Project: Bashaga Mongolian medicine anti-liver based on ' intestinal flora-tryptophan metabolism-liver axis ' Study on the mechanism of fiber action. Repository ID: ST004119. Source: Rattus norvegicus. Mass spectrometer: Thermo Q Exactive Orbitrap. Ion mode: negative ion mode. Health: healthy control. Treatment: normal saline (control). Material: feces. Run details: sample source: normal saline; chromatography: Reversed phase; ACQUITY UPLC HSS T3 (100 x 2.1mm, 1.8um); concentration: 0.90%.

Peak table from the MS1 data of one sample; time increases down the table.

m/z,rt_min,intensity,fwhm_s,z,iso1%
438.9316,10.65,5.6e4,17,-,-
282.8467,10.65,4.6e4,17,-,-
182.0061,10.65,2.1e4,19,-,-
115.9332,10.65,1.5e4,26,-,-
255.8221,10.69,4.9e4,15,-,-
203.9037,10.69,2.3e4,23,-,-
165.9282,10.69,1.9e4,13,-,-
352.9055,10.72,6.5e4,13,-,-
461.3637,10.72,5.8e4,6,-,-
323.9094,10.72,5.2e4,51,-,-
255.9218,10.72,3.8e4,62,-,-
145.0496,10.72,3.5e4,26,-,-
549.3643,10.76,2.8e5,6,-,-
375.1848,10.76,1.3e5,11,-,-
204.9240,10.76,7.2e4,42,-,-
418.3410,10.76,5.8e4,15,-,-
486.9031,10.76,5.5e4,25,-,-
469.9130,10.76,5.2e4,53,-,-
613.4442,10.76,4.4e4,32,-,-
129.9352,10.76,4.2e4,17,-,-
344.8421,10.76,3.8e4,13,-,-
241.8987,10.76,1.7e4,13,-,-
284.8412,10.79,3.0e5,30,1,25
591.4630,10.79,2.4e5,38,1,42
267.9279,10.79,2.0e5,75,-,-
197.9625,10.79,1.1e5,57,-,-
214.9528,10.79,7.3e4,26,-,-
491.2836,10.79,6.3e4,15,-,-
340.8994,10.79,5.8e4,8,-,-
199.9110,10.79,5.5e4,19,-,-
218.8520,10.79,4.9e4,23,-,-
291.8756,10.79,3.8e4,19,-,-
380.9000,10.79,2.3e4,9,-,-
258.8446,10.79,2.3e4,15,-,-
194.9236,10.79,1.5e4,15,-,-
479.3202,10.79,1.4e4,17,-,-
265.9507,10.83,1.2e5,66,-,-
254.8516,10.83,4.5e4,17,-,-
382.8656,10.83,3.8e4,13,-,-
131.0702,10.83,3.5e4,17,-,-
514.7974,10.83,1.8e4,21,-,-
313.2385,10.87,3.7e5,11,-,-
146.9205,10.87,2.1e5,32,-,-
367.2642,10.87,1.4e5,9,-,-
463.3430,10.87,8.4e4,11,-,-
306.8232,10.87,7.8e4,23,-,-
325.2749,10.87,7.2e4,6,-,-
302.9571,10.87,6.7e4,34,-,-
463.7313,10.87,4.3e4,15,-,-
112.9980,10.87,2.1e4,17,-,-
567.4628,10.90,3.7e5,9,-,-
408.7908,10.90,8.5e4,36,-,-
391.8005,10.90,5.1e4,13,-,-
289.9022,10.90,4.6e4,11,-,-
280.9752,10.90,4.4e4,49,-,-
198.9333,10.90,4.3e4,34,-,-
316.7787,10.90,4.2e4,23,-,-
169.0147,10.90,4.1e4,11,-,-
138.0185,10.90,2.3e4,23,-,-
376.8770,10.90,2.3e4,11,-,-
222.8403,10.94,4.9e5,45,-,-
324.2544,10.94,2.0e5,11,-,-
314.8788,10.94,1.9e5,21,-,-
350.9282,10.94,1.5e5,47,-,-
464.2917,10.94,8.3e4,15,-,-
387.9347,10.94,7.9e4,26,-,-
282.9408,10.94,7.8e4,55,-,-
376.8531,10.94,6.3e4,36,-,-
426.8011,10.94,5.6e4,19,-,-
503.8932,10.94,4.4e4,34,-,-
360.9160,10.94,4.4e4,30,-,-
302.8074,10.94,4.3e4,19,-,-
554.8899,10.94,4.1e4,24,-,-
199.8639,10.94,3.9e4,9,-,-
200.9540,10.94,3.8e4,19,-,-
450.8534,10.94,2.3e4,11,-,-
237.8390,10.94,1.8e4,11,-,-
323.8133,10.97,1.8e5,26,-,-
286.8837,10.97,1.2e5,28,-,-
223.8405,10.97,1.1e5,21,-,-
219.8718,10.97,7.9e4,32,-,-
397.8136,10.97,6.8e4,11,-,-
357.8893,10.97,4.9e4,45,-,-
297.8882,10.97,4.7e4,23,-,-
635.4160,11.01,1.2e5,8,-,-
380.3170,11.01,7.7e4,6,-,-
115.9535,11.01,7.6e4,9,-,-
332.9320,11.01,5.2e4,15,-,-
393.8435,11.01,5.1e4,28,-,-
220.8459,11.01,4.8e4,30,-,-
130.0399,11.01,4.5e4,34,-,-
348.9627,11.01,4.1e4,32,-,-
224.8388,11.01,2.4e4,28,-,-
163.0027,11.01,1.9e4,15,-,-
405.1737,11.04,4.3e5,8,-,-
406.0213,11.04,2.2e5,11,-,-
134.8881,11.04,2.0e5,13,-,-
279.0094,11.04,1.8e5,8,-,-
490.1514,11.04,1.5e5,8,-,-
483.2424,11.04,1.4e5,10,-,-
370.9445,11.04,1.4e5,60,-,-
346.9972,11.04,1.4e5,13,-,-
222.0015,11.04,9.1e4,11,-,-
180.8395,11.04,8.1e4,15,-,-
157.0109,11.04,7.4e4,17,-,-
117.0181,11.04,4.8e4,43,-,-
208.9766,11.04,3.6e4,32,-,-
525.2887,11.08,4.4e5,13,-,-
464.1359,11.08,3.3e5,6,-,-
194.9051,11.08,3.3e5,6,-,-
119.9457,11.08,3.2e5,64,-,-
120.8955,11.08,3.1e5,8,-,-
321.0436,11.08,2.5e5,6,-,-
137.0233,11.08,2.4e5,62,-,-
152.8855,11.08,2.2e5,8,-,-
197.8072,11.08,2.2e5,19,-,-
363.9873,11.08,1.6e5,15,-,-
116.9238,11.08,1.5e5,25,-,-
364.9815,11.08,1.4e5,15,-,-
202.9056,11.08,1.4e5,66,-,-
147.9619,11.08,1.1e5,10,-,-
731.5308,11.08,9.8e4,8,-,-
136.8619,11.08,9.6e4,13,-,-
301.0332,11.08,8.5e4,21,-,-
209.0662,11.08,8.3e4,17,-,-
157.9697,11.08,7.8e4,15,-,-
748.5199,11.08,7.8e4,10,-,-
329.0283,11.08,6.5e4,13,-,-
134.9358,11.08,6.1e4,15,-,-
159.9855,11.08,3.3e4,19,-,-
134.0350,11.08,1.7e4,21,-,-
563.3353,11.11,9.2e4,13,-,-
115.9526,11.11,8.9e4,10,-,-
467.3147,11.11,8.2e4,8,-,-
418.9155,11.11,7.6e4,32,-,-
292.7788,11.11,5.5e4,8,-,-
174.0011,11.11,5.4e4,8,-,-
266.9846,11.11,3.0e4,34,-,-
115.9153,11.15,2.4e5,34,-,-
428.3172,11.15,2.2e5,8,-,-
195.8102,11.15,1.5e5,25,-,-
621.4732,11.15,1.1e5,10,-,-
199.8045,11.15,9.8e4,10,-,-
238.8353,11.15,9.6e4,42,-,-
220.8218,11.15,6.3e4,15,-,-
236.9494,11.15,2.8e4,38,-,-
463.2891,11.18,3.0e5,57,-,-
431.1907,11.18,2.3e5,15,-,-
499.3099,11.18,1.8e5,15,-,-
310.8418,11.18,1.3e5,64,-,-
268.7789,11.18,7.3e4,10,-,-
116.8937,11.18,6.0e4,28,-,-
365.9527,11.18,5.7e4,15,-,-
404.9251,11.18,2.7e4,32,-,-
224.8265,11.18,2.5e4,15,-,-
353.1637,11.22,3.0e5,13,-,-
146.9206,11.22,2.8e5,25,-,-
176.8425,11.22,1.9e5,8,-,-
356.0473,11.22,1.4e5,8,-,-
146.9266,11.22,1.4e5,49,-,-
328.0520,11.22,1.3e5,17,-,-
367.9182,11.22,1.3e5,30,-,-
193.0863,11.22,1.1e5,42,-,-
115.9530,11.22,1.1e5,23,-,-
435.9054,11.22,9.5e4,8,-,-
134.9206,11.22,8.4e4,8,-,-
481.3321,11.22,7.1e4,10,-,-
144.9165,11.22,6.7e4,23,-,-
600.5216,11.25,2.5e5,17,1,39
525.3252,11.25,2.1e5,15,-,-
394.3324,11.25,1.6e5,9,-,-
452.8959,11.25,9.9e4,28,-,-
177.9077,11.25,9.4e4,19,-,-
314.8347,11.25,7.8e4,11,-,-
537.8732,11.25,6.9e4,11,-,-
698.9093,11.25,2.6e4,21,-,-
582.5102,11.29,1.0e5,15,-,-
106.0035,11.29,2.8e4,19,-,-
121.9428,11.32,1.2e5,51,-,-
115.9267,11.32,5.9e4,28,-,-
309.1742,11.36,3.6e5,11,-,-
138.8890,11.36,2.8e5,15,-,-
115.9229,11.36,2.7e5,45,-,-
599.5004,11.36,2.6e5,9,-,-
160.0241,11.36,2.5e5,72,-,-
249.9967,11.36,2.4e5,23,-,-
194.9052,11.36,1.8e5,9,-,-
121.0283,11.36,1.6e5,21,-,-
248.9216,11.36,1.5e5,56,-,-
645.5420,11.36,1.2e5,6,-,-
180.9995,11.36,1.2e5,15,-,-
590.4914,11.36,1.0e5,6,-,-
145.0503,11.36,4.2e4,17,-,-
115.9154,11.40,3.6e5,25,-,-
218.8760,11.40,2.4e5,34,-,-
148.9691,11.40,2.0e5,15,-,-
400.1477,11.40,1.8e5,6,-,-
178.8427,11.40,1.6e5,36,-,-
264.9447,11.40,1.5e5,23,-,-
509.2941,11.40,1.1e5,9,-,-
